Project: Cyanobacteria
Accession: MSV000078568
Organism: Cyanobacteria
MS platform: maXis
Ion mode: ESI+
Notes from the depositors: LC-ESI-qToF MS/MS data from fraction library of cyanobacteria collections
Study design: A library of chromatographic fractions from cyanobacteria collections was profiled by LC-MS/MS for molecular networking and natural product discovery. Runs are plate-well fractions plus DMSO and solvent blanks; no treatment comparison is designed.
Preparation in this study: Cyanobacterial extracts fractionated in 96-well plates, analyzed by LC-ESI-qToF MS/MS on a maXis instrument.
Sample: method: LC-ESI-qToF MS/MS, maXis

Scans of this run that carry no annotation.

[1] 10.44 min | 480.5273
	186.083   64.5
	256.302   100.0
	275.123   64.5
	310.375   72.4
	316.152   65.8
	368.767   60.5
	376.328   60.5
	425.200   59.2
	441.300   63.2
	448.280   75.0

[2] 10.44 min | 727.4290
	158.967   78.9
	252.874   100.0
	259.158   73.2
	294.943   81.7
	362.914   90.1
	374.885   87.3
	641.371   76.0
	685.425   76.0
	686.433   74.6
	724.468   100.0

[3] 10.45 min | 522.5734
	184.889   29.5
	187.029   28.9
	252.874   50.9
	270.312   28.3
	388.846   37.6
	451.209   35.3
	451.734   33.5
	485.291   24.9
	489.803   35.3
	520.581   100.0

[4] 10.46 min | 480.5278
	227.157   49.5
	230.977   49.5
	242.292   54.3
	255.060   53.3
	411.229   81.0
	417.153   53.3
	441.292   98.1
	442.295   64.8
	477.317   100.0
	478.520   67.7

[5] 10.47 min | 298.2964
	112.106   92.7
	141.073   87.2
	184.889   74.5
	186.213   80.0
	186.885   100.0
	233.871   89.1
	234.846   85.5
	240.233   80.0
	252.267   80.0
	265.084   94.6

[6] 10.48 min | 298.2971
	142.129   36.4
	184.890   100.0
	185.892   50.4
	208.050   34.3
	225.883   29.4
	228.957   36.4
	232.977   64.3
	278.254   32.9
	284.168   31.5
	289.068   32.9

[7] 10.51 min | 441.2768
	133.085   92.0
	187.999   51.0
	226.949   57.0
	371.154   69.0
	389.723   57.0
	406.722   51.0
	438.192   71.0
	438.240   100.0
	439.291   76.0
	439.339   75.0

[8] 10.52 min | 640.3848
	136.128   86.4
	226.950   100.0
	227.952   61.7
	305.157   64.4
	311.290   83.6
	417.250   63.0
	437.235   60.3
	547.446   69.9
	569.305   61.7
	573.855   71.3

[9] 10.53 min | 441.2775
	226.948   32.1
	260.887   20.7
	306.910   19.8
	315.162   27.8
	317.044   21.5
	346.794   23.2
	362.332   36.7
	438.232   100.0
	439.240   68.3
	439.336   30.8

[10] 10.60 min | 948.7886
	157.989   7.7
	158.962   8.0
	200.957   8.0
	226.950   24.9
	265.964   12.0
	362.923   12.2
	430.925   10.8
	441.297   100.0
	442.296   37.7
	530.533   11.9

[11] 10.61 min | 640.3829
	168.101   77.0
	172.985   81.9
	224.157   80.3
	362.916   86.9
	363.909   75.4
	514.258   72.1
	551.608   73.8
	569.307   100.0
	573.856   80.3
	604.802   81.9

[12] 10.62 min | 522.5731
	184.883   83.1
	270.978   38.7
	341.164   37.9
	352.193   43.5
	407.256   38.7
	441.301   71.0
	442.299   72.6
	443.313   40.3
	485.293   51.6
	520.580   100.0

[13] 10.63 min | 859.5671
	226.950   8.7
	315.152   3.5
	354.375   4.7
	388.842   3.5
	438.499   3.7
	441.296   100.0
	442.298   33.2
	443.305   7.9
	453.923   2.4
	857.558   3.0

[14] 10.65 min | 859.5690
	226.946   5.5
	315.154   5.1
	320.855   2.6
	362.927   2.8
	441.297   100.0
	442.299   36.5
	443.305   10.4
	446.979   2.4
	583.866   2.8
	857.527   2.7

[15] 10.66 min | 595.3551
	174.081   82.6
	226.949   81.5
	282.323   72.8
	329.169   58.7
	344.914   59.8
	362.919   85.9
	388.844   100.0
	493.542   59.8
	525.275   77.2
	592.909   67.4

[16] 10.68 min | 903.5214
	226.951   96.4
	430.916   39.4
	480.549   45.8
	481.555   58.6
	498.900   36.4
	566.890   50.5
	634.877   64.2
	702.862   80.4
	770.851   100.0
	838.845   38.4

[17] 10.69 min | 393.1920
	149.021   49.4
	158.964   100.0
	215.991   56.8
	226.946   98.8
	261.099   43.2
	390.195   63.0
	391.204   49.4

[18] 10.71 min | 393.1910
	111.042   84.9
	128.934   69.8
	158.963   88.7
	226.947   100.0
	261.833   92.5
	303.303   86.8
	307.069   71.7
	353.186   83.0
	383.437   96.2
	391.181   73.6

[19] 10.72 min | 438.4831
	186.884   69.8
	203.061   80.9
	269.152   74.6
	300.968   90.5
	301.174   100.0
	321.868   79.4
	322.865   74.6
	352.790   79.4
	406.220   71.4
	412.449   88.9

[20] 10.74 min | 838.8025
	158.962   10.6
	159.964   11.1
	226.950   100.0
	362.918   18.4
	430.907   14.2
	441.309   15.7
	498.907   12.6
	566.882   31.9
	567.888   10.3
	702.853   16.5

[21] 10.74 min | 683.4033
	129.981   42.0
	226.953   100.0
	266.957   62.2
	502.888   42.0
	538.320   43.7
	541.312   42.9
	662.255   45.4
	680.413   42.9
	680.647   47.9
	681.343   47.9

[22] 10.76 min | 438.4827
	184.877   77.2
	200.983   62.1
	242.286   100.0
	259.244   81.8
	265.964   74.2
	286.004   62.1
	298.120   69.7
	300.962   77.2
	312.240   83.3
	385.000   66.7

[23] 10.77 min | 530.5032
	84.008   88.2
	121.988   71.0
	187.040   71.0
	199.001   71.0
	226.947   100.0
	227.955   85.5
	362.926   94.7
	483.358   61.8
	486.817   65.8
	528.558   63.1

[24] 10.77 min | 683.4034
	262.101   70.1
	265.976   70.1
	266.216   62.3
	271.162   72.7
	275.123   71.4
	320.867   100.0
	570.087   74.1
	668.562   63.6
	679.512   66.2
	680.488   70.1

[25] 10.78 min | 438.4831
	127.155   29.7
	184.882   39.2
	214.254   46.6
	242.281   100.0
	270.317   35.1
	315.156   47.3
	364.248   30.4
	423.343   31.1
	429.694   31.1
	436.238   44.6

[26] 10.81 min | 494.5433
	226.951   100.0
	240.264   10.4
	241.057   10.8
	288.930   11.0
	356.899   10.4
	362.921   18.0
	447.879   12.3
	452.479   15.6
	453.484   13.3
	492.551   25.6

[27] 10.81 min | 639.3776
	136.110   64.7
	265.956   96.4
	301.179   58.8
	396.087   60.0
	401.927   100.0
	432.919   64.7
	498.890   56.5
	569.308   56.5
	637.361   87.0
	637.410   69.4

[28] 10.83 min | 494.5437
	226.948   100.0
	294.937   22.6
	357.142   20.5
	362.925   40.6
	452.479   51.7
	455.305   40.6
	456.305   35.4
	463.276   22.2
	492.302   24.0
	492.547   48.9

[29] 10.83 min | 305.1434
	120.091   100.0
	127.047   57.5
	129.987   74.0
	208.210   72.6
	225.103   56.1
	236.095   56.1
	253.209   56.1
	280.163   54.8
	303.117   63.0
	303.220   52.1

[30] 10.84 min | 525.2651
	226.960   23.1
	252.882   28.0
	320.861   26.8
	350.356   21.4
	388.856   77.8
	455.305   21.8
	465.534   23.5
	522.320   21.4
	522.596   100.0
	523.597   47.8

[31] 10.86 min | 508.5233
	256.263   63.8
	257.265   29.4
	268.305   27.2
	284.294   43.8
	306.892   27.7
	437.228   43.4
	441.297   100.0
	442.304   34.5
	463.288   25.5
	506.563   26.0

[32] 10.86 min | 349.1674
	151.103   35.1
	158.959   29.8
	216.925   41.2
	240.261   29.8
	275.155   29.0
	283.224   34.4
	305.311   33.6
	347.127   26.7
	347.178   100.0
	347.254   33.6

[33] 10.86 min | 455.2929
	94.063   19.9
	174.033   23.1
	186.993   19.1
	289.091   24.3
	305.151   21.1
	452.488   100.0
	453.213   24.7
	453.245   20.7
	453.301   21.5
	453.486   49.8

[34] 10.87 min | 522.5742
	118.969   52.3
	184.888   94.3
	266.284   54.5
	268.303   84.1
	441.303   100.0
	455.314   93.2
	485.276   55.7
	502.518   53.4
	503.330   70.4
	520.579   55.7

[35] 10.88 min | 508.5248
	158.966   19.5
	226.948   23.5
	256.259   50.1
	284.292   66.9
	292.194   18.4
	297.292   18.8
	375.209   18.8
	431.284   18.8
	441.297   100.0
	442.308   58.7

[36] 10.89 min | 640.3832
	226.951   77.5
	236.977   65.0
	283.262   100.0
	306.888   67.5
	467.229   67.5
	494.661   70.0
	569.337   65.0
	570.319   80.0
	637.362   83.7
	638.667   88.7

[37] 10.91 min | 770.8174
	158.962   21.6
	226.951   100.0
	362.923   17.3
	430.912   43.8
	455.297   11.6
	496.130   17.8
	498.895   28.9
	499.907   11.6
	566.897   14.2
	701.386   12.4

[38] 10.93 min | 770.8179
	158.962   22.3
	226.951   100.0
	228.069   15.0
	362.925   54.3
	427.872   13.6
	430.910   47.8
	482.779   15.2
	498.894   40.9
	634.874   87.4
	702.853   20.2

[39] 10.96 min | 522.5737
	184.887   57.5
	258.107   22.6
	267.288   21.1
	320.862   27.1
	385.248   21.4
	455.311   57.5
	456.337   34.2
	503.309   29.0
	519.820   32.0
	520.579   100.0

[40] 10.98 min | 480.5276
	144.072   12.6
	149.024   19.0
	218.923   12.9
	249.222   13.1
	256.295   19.5
	332.351   15.4
	441.296   100.0
	442.309   53.7
	444.734   13.5
	478.503   15.8

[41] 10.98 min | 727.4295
	158.961   49.7
	226.955   38.0
	252.878   41.1
	352.832   29.5
	592.808   57.1
	657.356   35.6
	685.436   100.0
	686.436   46.0
	687.499   31.9
	725.499   30.7

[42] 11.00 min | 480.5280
	144.077   11.1
	200.182   11.3
	226.952   13.2
	293.181   12.3
	366.173   11.7
	411.227   10.9
	440.158   11.7
	441.299   100.0
	442.298   16.6
	477.305   18.9

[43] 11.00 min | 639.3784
	129.988   42.5
	158.959   73.4
	201.107   46.0
	329.241   39.8
	363.911   43.4
	380.397   42.5
	513.248   42.5
	542.286   45.1
	569.311   100.0
	637.377   76.1

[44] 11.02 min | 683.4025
	158.961   44.6
	220.842   24.6
	226.950   100.0
	320.880   33.9
	441.311   33.9
	498.911   26.7
	614.331   24.6
	679.462   38.5
	680.990   26.7
	681.474   29.2

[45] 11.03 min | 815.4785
	158.957   28.1
	200.955   26.0
	226.948   100.0
	320.862   31.6
	362.947   28.1
	367.141   24.5
	434.883   24.5
	494.988   30.1
	516.531   24.5
	785.501   28.1

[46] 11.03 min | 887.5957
	226.949   21.8
	263.098   13.7
	362.923   12.1
	455.313   100.0
	456.314   49.0
	457.321   16.3
	486.905   11.9
	494.552   12.5
	609.270   13.7
	816.515   13.3

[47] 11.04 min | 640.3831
	132.989   58.1
	158.965   100.0
	226.949   59.3
	329.209   62.8
	391.202   58.1
	401.932   76.7
	472.908   58.1
	624.073   59.3
	637.415   72.1
	638.686   59.3

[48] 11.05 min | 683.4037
	135.005   30.5
	140.962   31.1
	147.115   31.1
	226.948   100.0
	243.934   56.1
	272.932   30.5
	414.799   30.5
	639.553   31.7
	663.449   42.1
	681.369   31.1

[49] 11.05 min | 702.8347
	129.985   19.5
	158.964   33.0
	226.949   100.0
	271.080   16.7
	362.922   20.6
	430.913   98.7
	498.901   37.7
	566.889   13.7
	639.410   13.7
	699.406   15.8

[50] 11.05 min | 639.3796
	158.963   99.1
	170.091   43.0
	226.954   100.0
	364.936   49.1
	498.898   42.1
	502.871   49.1
	553.294   57.9
	569.318   53.5
	575.356   45.6
	592.618   47.4

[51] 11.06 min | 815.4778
	156.136   49.2
	200.954   36.2
	226.951   57.7
	362.920   100.0
	367.763   35.4
	388.856   48.5
	430.915   37.7
	470.932   35.4
	491.911   36.2
	813.491   38.5

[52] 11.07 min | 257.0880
	239.140   100.0
	255.119   100.0
	255.178   80.0

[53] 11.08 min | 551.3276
	108.090   83.7
	122.095   53.3
	312.331   58.7
	417.837   58.7
	464.516   79.3
	481.265   100.0
	482.254   98.9
	508.545   88.0
	548.429   63.1
	548.832   64.2

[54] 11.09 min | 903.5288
	158.960   16.6
	205.075   12.2
	226.951   100.0
	282.906   11.8
	320.859   12.7
	362.928   18.7
	430.915   15.4
	634.873   18.5
	770.855   17.0
	838.832   19.5

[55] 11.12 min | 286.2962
	98.988   42.0
	111.118   46.4
	157.090   45.5
	207.172   57.1
	215.888   50.9
	239.153   58.0
	268.291   81.2
	284.199   51.8
	284.293   100.0
	284.329   62.5

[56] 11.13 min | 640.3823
	90.980   42.2
	199.088   35.0
	226.951   60.0
	265.973   70.0
	311.388   37.1
	557.261   59.3
	569.321   100.0
	620.678   36.4
	638.656   55.7
	638.689   47.9

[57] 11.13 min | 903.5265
	149.094   12.1
	158.960   17.9
	226.950   100.0
	362.924   25.1
	430.914   24.4
	566.881   13.5
	634.887   14.2
	770.847   27.5
	770.885   16.2
	838.835   16.7

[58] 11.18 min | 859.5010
	226.950   77.8
	252.072   27.6
	265.957   55.7
	327.247   27.0
	430.904   33.0
	438.502   100.0
	439.504   70.3
	440.492   41.6
	524.820   42.1
	719.833   40.5

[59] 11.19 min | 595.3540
	158.964   22.3
	226.951   21.8
	294.933   22.1
	362.934   24.9
	441.208   27.3
	497.282   100.0
	499.294   28.0
	525.284   23.4
	526.279   22.3
	553.347   31.4

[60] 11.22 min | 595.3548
	141.054   7.7
	158.960   7.1
	226.950   22.8
	362.928   10.5
	441.218   11.2
	497.278   100.0
	498.280   32.5
	525.287   24.2
	553.341   16.5
	555.359   7.1

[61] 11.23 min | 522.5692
	184.888   72.1
	284.300   32.0
	320.866   53.7
	327.189   32.0
	388.854   47.6
	441.295   34.7
	455.307   59.2
	501.844   32.0
	518.559   30.6
	520.585   100.0

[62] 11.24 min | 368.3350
	129.985   7.4
	135.000   7.8
	135.118   8.6
	252.875   10.0
	282.315   100.0
	283.315   21.5
	285.324   7.8
	308.328   18.5
	326.338   91.7
	327.345   25.9

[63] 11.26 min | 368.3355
	158.959   9.3
	282.316   99.0
	283.317   29.8
	300.976   8.9
	301.172   15.5
	308.330   23.6
	309.329   10.1
	326.340   100.0
	327.346   9.7
	366.368   9.5

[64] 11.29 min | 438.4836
	214.251   100.0
	226.944   40.7
	228.268   39.8
	233.920   45.7
	246.068   40.7
	301.181   38.1
	328.202   38.1
	364.343   38.1
	366.961   42.4
	371.154   39.0

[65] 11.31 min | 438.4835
	165.008   64.0
	214.248   94.6
	265.963   90.6
	284.287   100.0
	290.173   64.0
	304.123   74.6
	321.876   80.0
	370.753   73.3
	430.156   70.6
	436.293   66.6

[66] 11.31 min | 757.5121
	158.964   50.0
	197.981   36.4
	226.953   63.6
	265.959   40.1
	430.916   31.5
	447.909   51.3
	474.958   32.1
	482.758   31.5
	556.843   43.8
	755.453   100.0

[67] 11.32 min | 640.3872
	226.952   100.0
	255.225   48.5
	261.982   49.5
	413.247   82.8
	435.053   54.6
	569.313   78.8
	571.294   67.7
	637.218   48.5
	637.369   89.9
	638.727   48.5

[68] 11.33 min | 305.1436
	105.067   70.0
	124.087   61.3
	132.001   63.7
	171.989   61.3
	191.010   86.3
	249.049   62.5
	271.175   56.2
	288.230   70.0
	303.103   85.0
	303.139   100.0

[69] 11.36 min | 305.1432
	143.080   36.2
	172.111   34.1
	188.887   37.6
	209.179   34.1
	226.952   34.1
	260.052   37.6
	301.120   42.6
	303.108   100.0
	303.135   48.2
	303.177   87.2

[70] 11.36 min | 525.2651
	100.896   19.1
	189.089   17.2
	276.153   17.2
	284.303   17.6
	389.259   19.1
	410.100   17.6
	455.306   33.3
	456.833   34.1
	522.591   95.5
	523.584   100.0

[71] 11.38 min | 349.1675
	129.990   80.0
	156.074   91.1
	281.141   77.8
	281.181   84.4
	286.240   100.0
	304.268   93.4
	347.083   100.0
	347.137   55.6

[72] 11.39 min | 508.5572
	114.092   27.0
	144.067   24.0
	204.087   25.0
	256.257   40.2
	303.120   23.5
	438.385   26.0
	441.295   25.0
	469.326   100.0
	470.331   51.9
	471.114   26.5

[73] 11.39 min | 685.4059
	226.951   22.8
	243.111   6.6
	283.137   7.6
	297.272   11.2
	352.888   6.6
	362.926   6.9
	379.908   6.8
	430.914   8.4
	537.933   8.0
	683.437   100.0

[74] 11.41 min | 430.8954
	158.964   15.5
	226.951   100.0
	227.954   5.0
	294.928   4.1
	362.917   6.6
	415.249   5.5
	428.224   7.5
	428.264   4.6
	429.177   7.8
	429.313   17.5

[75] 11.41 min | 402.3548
	103.057   26.6
	105.069   22.1
	109.892   21.1
	129.989   35.2
	132.079   39.7
	133.100   39.7
	150.089   100.0
	265.965   31.7
	284.267   23.6
	399.267   33.2

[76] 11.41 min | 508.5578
	256.261   100.0
	284.297   41.0
	427.419   43.6
	435.253   55.6
	437.226   68.4
	441.293   48.7
	441.956   62.4
	470.334   53.0
	505.360   67.5
	506.566   60.7

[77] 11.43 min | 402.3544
	129.990   56.9
	150.093   50.0
	158.964   42.6
	197.971   32.8
	226.955   29.4
	265.960   100.0
	275.129   29.4
	283.257   38.7
	400.210   29.9
	400.275   33.4

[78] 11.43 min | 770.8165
	158.961   50.6
	226.951   100.0
	294.939   26.4
	329.245   21.3
	362.926   43.3
	430.912   49.1
	498.902   35.9
	566.886   30.3
	567.900   19.6
	634.888   23.0

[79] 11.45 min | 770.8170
	158.963   36.4
	226.952   100.0
	362.928   41.8
	430.914   55.7
	432.926   15.4
	498.900   28.2
	566.888   24.9
	634.873   47.9
	635.875   14.2
	702.870   29.6

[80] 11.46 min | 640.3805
	225.112   52.1
	226.953   69.8
	283.264   88.5
	393.201   50.0
	520.592   52.1
	569.309   100.0
	570.316   61.5
	636.461   52.1
	637.431   56.3
	637.712   66.7

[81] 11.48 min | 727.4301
	206.923   38.7
	226.952   48.2
	307.233   73.7
	317.200   37.2
	439.310   36.5
	524.823   43.1
	628.525   38.7
	685.429   100.0
	686.437   78.1
	687.436   58.4

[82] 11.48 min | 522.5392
	252.873   72.3
	282.132   24.6
	298.312   37.5
	441.298   34.4
	455.311   69.2
	485.307   27.2
	503.307   33.0
	519.569   34.4
	520.334   24.6
	520.584   100.0

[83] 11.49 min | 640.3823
	265.963   60.2
	298.312   50.0
	302.185   48.9
	352.891   50.0
	362.922   78.4
	413.271   54.5
	430.911   70.4
	549.591   53.4
	555.490   50.0
	569.308   100.0

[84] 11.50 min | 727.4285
	158.961   32.2
	226.951   41.6
	362.930   66.5
	456.325   61.1
	478.833   47.6
	592.809   36.3
	658.386   34.2
	685.437   100.0
	722.912   33.5
	725.414   48.3

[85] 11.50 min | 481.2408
	226.949   26.9
	250.943   29.8
	275.161   24.9
	441.291   100.0
	442.295   37.8
	463.307   23.9
	477.766   25.4
	479.257   28.3
	479.311   25.4
	479.354   23.4

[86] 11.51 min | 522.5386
	256.254   41.3
	265.966   39.7
	320.859   54.6
	352.255   39.7
	388.844   64.5
	455.313   65.3
	485.796   41.3
	520.331   53.7
	520.574   100.0
	520.872   39.7

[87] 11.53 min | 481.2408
	122.097   16.2
	127.145   20.1
	137.103   15.6
	411.242   15.6
	417.159   16.2
	441.290   100.0
	442.298   26.9
	478.392   58.4
	479.389   19.6
	479.523   15.0

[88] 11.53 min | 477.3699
	209.035   72.9
	227.092   56.8
	334.257   52.7
	341.227   71.6
	441.213   62.2
	441.263   59.5
	443.737   67.6
	475.287   83.8
	475.504   93.2
	475.784   100.0

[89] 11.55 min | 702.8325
	158.962   45.4
	226.949   50.0
	271.069   8.6
	294.936   10.7
	362.926   19.8
	430.911   100.0
	498.897   31.9
	566.887   30.1
	634.871   12.7
	699.401   8.3

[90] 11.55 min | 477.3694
	127.045   78.0
	141.124   96.3
	227.126   59.7
	265.170   96.3
	413.088   63.4
	419.215   61.0
	441.686   67.1
	441.764   84.1
	474.786   61.0
	475.486   100.0

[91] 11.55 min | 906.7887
	226.951   100.0
	362.924   55.6
	363.937   16.6
	430.910   67.1
	498.901   32.1
	631.271   16.8
	702.859   23.5
	770.849   36.4
	903.561   37.4
	904.565   21.9

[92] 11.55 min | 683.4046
	158.966   96.5
	226.953   100.0
	420.201   58.2
	557.875   59.3
	597.324   73.2
	613.333   93.0
	614.343   94.2
	634.405   59.3
	680.403   70.9
	681.430   63.9

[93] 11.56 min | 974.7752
	226.950   100.0
	294.936   26.1
	362.923   43.3
	430.908   28.6
	441.302   14.5
	566.900   13.7
	634.888   14.7
	702.858   18.0
	770.841   20.8
	838.834   27.2

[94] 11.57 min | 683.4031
	226.949   61.5
	232.093   47.1
	240.056   50.0
	281.073   49.0
	403.348   50.9
	430.921   100.0
	563.592   49.0
	590.030   49.0
	613.334   55.7
	681.281   57.7

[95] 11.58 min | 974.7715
	226.950   100.0
	257.075   8.3
	265.962   9.3
	362.926   30.9
	430.912   16.1
	533.352   8.7
	566.882   11.0
	702.853   13.6
	838.835   13.8
	906.817   8.4

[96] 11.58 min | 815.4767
	111.090   53.9
	158.960   100.0
	175.950   58.2
	191.125   51.7
	226.948   76.9
	253.871   51.7
	265.969   60.4
	304.142   63.7
	430.917   91.2
	813.509   63.7

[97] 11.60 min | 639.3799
	108.081   52.3
	153.096   41.0
	160.972   35.8
	226.952   67.2
	231.088   35.8
	401.935   50.0
	507.127   35.1
	569.310   100.0
	634.853   37.3
	637.399   56.7

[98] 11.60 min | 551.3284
	186.085   32.5
	243.126   27.2
	246.992   29.6
	282.314   53.8
	426.213   33.1
	479.254   33.7
	481.264   100.0
	548.351   53.2
	549.286   27.2
	549.565   27.2

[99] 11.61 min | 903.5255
	158.962   28.1
	226.950   100.0
	294.937   17.3
	362.926   28.5
	430.914   15.4
	498.896   16.0
	566.877   12.5
	634.875   17.8
	702.862   25.0
	901.435   16.9

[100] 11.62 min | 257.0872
	92.047   58.6
	120.983   100.0
	127.074   82.8
	142.816   71.4
	161.094   64.3
	187.059   58.6
	189.131   80.0
	191.063   57.1
	255.149   62.9
	255.198   62.9

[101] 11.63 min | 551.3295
	147.998   38.8
	243.937   35.8
	282.308   42.5
	407.216   41.1
	416.997   40.3
	419.208   41.1
	481.265   100.0
	482.270   40.3
	485.320   38.1
	549.565   40.3

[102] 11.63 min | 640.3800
	208.151   27.2
	226.951   49.1
	265.957   34.1
	289.692   23.7
	323.349   24.6
	569.317   100.0
	570.315   30.2
	637.390   28.0
	638.219   40.9
	638.392   29.3

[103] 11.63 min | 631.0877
	109.084   10.9
	137.115   11.5
	158.960   33.6
	226.948   100.0
	362.922   71.0
	430.912   64.1
	460.127   11.3
	498.891   19.2
	628.871   10.9
	629.365   19.6

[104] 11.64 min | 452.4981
	189.007   67.6
	229.272   66.2
	265.954   70.3
	270.115   64.9
	320.867   100.0
	351.145   72.9
	351.194   67.6
	386.329   58.1
	419.226   58.1
	450.201   68.9

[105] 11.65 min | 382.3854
	107.966   89.6
	145.102   93.8
	159.163   81.2
	226.947   81.2
	245.117   85.4
	273.057   89.6
	315.134   83.4
	315.212   85.4
	336.899   95.8
	380.398   100.0

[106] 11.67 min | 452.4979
	90.977   59.7
	226.264   72.2
	228.267   100.0
	252.960   61.1
	253.128   56.9
	254.278   62.5
	317.162   76.4
	395.227   70.8
	401.828   63.9
	449.503   76.4

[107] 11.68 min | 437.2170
	179.064   76.7
	184.886   75.0
	202.770   86.7
	270.314   83.4
	302.230   73.4
	391.297   78.3
	402.271   100.0
	412.507   71.7
	417.275   70.0
	434.249   75.0

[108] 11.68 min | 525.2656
	171.077   11.5
	226.962   11.3
	270.277   14.4
	388.850   15.1
	482.794   11.1
	490.314   11.1
	522.560   100.0
	522.591   57.1
	523.221   11.9
	523.597   25.3

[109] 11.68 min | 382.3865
	129.057   75.0
	158.147   86.5
	175.956   73.0
	210.110   90.4
	238.005   73.0
	243.937   98.0
	277.827   100.0
	301.166   90.4
	315.102   86.5
	380.195   82.7

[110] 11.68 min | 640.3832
	122.095   43.0
	154.093   47.1
	184.066   48.8
	226.950   100.0
	265.963   43.8
	333.946   99.2
	351.197   44.6
	469.903   43.8
	569.319   84.3
	638.214   45.5

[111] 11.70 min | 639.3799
	66.017   38.2
	176.069   36.8
	226.952   55.6
	265.960   59.7
	368.954   42.4
	569.321   100.0
	620.661   47.9
	636.660   38.9
	637.354   42.4
	637.428   59.0

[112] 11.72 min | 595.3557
	158.964   46.2
	184.890   96.9
	294.931   65.4
	362.923   100.0
	425.491   46.2
	524.815   45.4
	525.281   71.6
	526.289   60.8
	592.422   57.7
	592.629   48.5

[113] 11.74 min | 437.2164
	144.103   78.2
	301.183   80.0
	304.991   80.0
	348.698   100.0
	350.198   74.5
	371.160   74.5
	394.401   81.8
	403.986   85.5
	434.211   76.4
	435.220   90.9

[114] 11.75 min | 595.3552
	158.959   71.3
	184.888   64.8
	226.954   58.4
	282.260   47.2
	309.324   50.9
	314.198   53.7
	362.924   100.0
	373.145   49.1
	507.600   52.8
	525.285   67.6

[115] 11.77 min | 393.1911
	158.962   32.3
	167.039   29.1
	180.091   34.2
	226.231   31.7
	226.951   85.5
	236.258   31.0
	353.184   32.9
	372.196   29.8
	391.196   100.0
	391.321   38.0

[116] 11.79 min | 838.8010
	226.949   100.0
	227.955   13.3
	294.938   15.9
	362.923   29.1
	363.929   12.3
	430.910   21.4
	566.881   21.7
	634.878   17.1
	702.866   19.2
	704.868   16.4

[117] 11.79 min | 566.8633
	158.963   41.8
	226.947   100.0
	294.942   27.1
	362.922   87.9
	363.931   19.3
	430.915   51.9
	498.895   15.2
	522.556   23.2
	523.558   25.8
	564.609   15.4

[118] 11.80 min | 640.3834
	109.100   31.0
	226.953   100.0
	253.168   34.5
	262.119   33.9
	311.296   31.6
	401.930   39.3
	489.330   36.9
	553.329   35.1
	570.327   42.3
	637.401   38.7
